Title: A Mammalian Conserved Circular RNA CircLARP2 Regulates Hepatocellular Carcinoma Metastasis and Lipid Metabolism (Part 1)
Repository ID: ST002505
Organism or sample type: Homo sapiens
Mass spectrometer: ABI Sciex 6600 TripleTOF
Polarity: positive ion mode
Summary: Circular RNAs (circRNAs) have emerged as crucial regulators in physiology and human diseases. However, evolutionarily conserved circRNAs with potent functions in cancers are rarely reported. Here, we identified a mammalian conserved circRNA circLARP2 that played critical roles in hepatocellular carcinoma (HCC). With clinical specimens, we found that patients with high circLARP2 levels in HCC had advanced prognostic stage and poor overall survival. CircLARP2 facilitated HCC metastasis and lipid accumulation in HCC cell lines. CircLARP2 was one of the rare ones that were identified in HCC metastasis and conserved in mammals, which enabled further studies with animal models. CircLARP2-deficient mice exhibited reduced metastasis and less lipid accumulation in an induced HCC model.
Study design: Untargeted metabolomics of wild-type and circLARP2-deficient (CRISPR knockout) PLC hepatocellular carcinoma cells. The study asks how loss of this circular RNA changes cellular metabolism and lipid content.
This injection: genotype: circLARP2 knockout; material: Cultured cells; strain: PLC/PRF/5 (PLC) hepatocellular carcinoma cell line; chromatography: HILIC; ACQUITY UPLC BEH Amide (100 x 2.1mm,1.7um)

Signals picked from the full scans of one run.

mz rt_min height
169.060 7.84 3.3e3
148.060 7.85 1.8e4
290.145 7.85 1.1e4
150.978 7.85 6.3e3
215.047 7.85 5.2e3
168.988 7.85 4.7e3
470.572 7.85 3.8e3
864.407 7.85 2.4e3
341.216 7.85 2.3e3
233.058 7.86 6.8e3
262.136 7.86 6.5e3
285.070 7.86 4.3e3
227.064 7.86 4.2e3
1054.180 7.86 4.2e3
1053.778 7.86 4.1e3
878.156 7.86 3.8e3
130.049 7.86 3.2e3
1054.376 7.86 2.4e3
534.996 7.86 2.4e3
291.128 7.87 8.6e3
669.794 7.87 7.3e3
840.911 7.87 6.2e3
378.147 7.87 5.9e3
878.316 7.87 5.6e3
1053.976 7.87 3.8e3
134.044 7.87 3.8e3
753.269 7.87 3.8e3
330.934 7.87 3.4e3
753.133 7.87 3.3e3
606.936 7.87 3.1e3
752.992 7.87 3.0e3
470.096 7.87 2.5e3
584.954 7.89 2.1e4
331.034 7.89 2.0e4
355.073 7.89 1.1e4
205.083 7.89 8.5e3
231.059 7.89 5.9e3
329.144 7.89 5.9e3
296.115 7.89 5.7e3
752.018 7.89 5.2e3
708.252 7.89 4.7e3
405.159 7.89 4.5e3
466.104 7.89 4.5e3
522.067 7.89 4.4e3
753.419 7.89 3.3e3
271.053 7.89 3.1e3
746.207 7.89 3.0e3
259.111 7.89 3.0e3
690.242 7.89 2.8e3
366.137 7.89 2.6e3
308.092 7.89 2.5e3
409.081 7.89 2.5e3
628.917 7.89 2.3e3
189.134 7.90 3.6e3
353.016 7.90 3.1e3
304.160 7.91 1.7e4
320.107 7.91 1.3e4
274.970 7.91 5.0e3
364.131 7.91 4.8e3
417.160 7.91 2.8e3
696.982 7.93 8.4e3
273.035 7.93 4.2e3
360.141 7.93 3.0e3
718.963 7.93 2.7e3
262.049 7.94 1.6e4
391.141 7.94 8.4e3
274.013 7.94 5.7e3
324.058 7.94 5.7e3
200.067 7.94 5.0e3
262.129 7.94 4.7e3
439.119 7.94 4.6e3
647.595 7.94 3.4e3
442.962 7.94 3.1e3
186.998 7.94 2.7e3
246.095 7.94 2.6e3
444.029 7.95 6.9e3
809.007 7.95 5.0e3
407.010 7.95 3.9e3
364.063 7.95 3.8e3
307.033 7.95 3.7e3
426.990 7.96 2.2e4
249.053 7.96 1.1e4
248.034 7.96 6.6e3
382.102 7.96 2.9e3
733.838 7.96 2.8e3
830.992 7.96 2.4e3
235.634 7.97 6.5e3
1151.192 7.97 4.6e3
1151.525 7.97 4.1e3
470.257 7.97 3.8e3
327.071 7.97 3.1e3
448.968 7.97 2.5e3
426.089 7.99 2.1e4
377.126 7.99 5.0e3
413.254 7.99 2.6e3
396.079 7.99 2.3e3
391.054 8.00 7.1e3
863.762 8.00 5.8e3
863.900 8.00 4.9e3
377.120 8.00 4.6e3
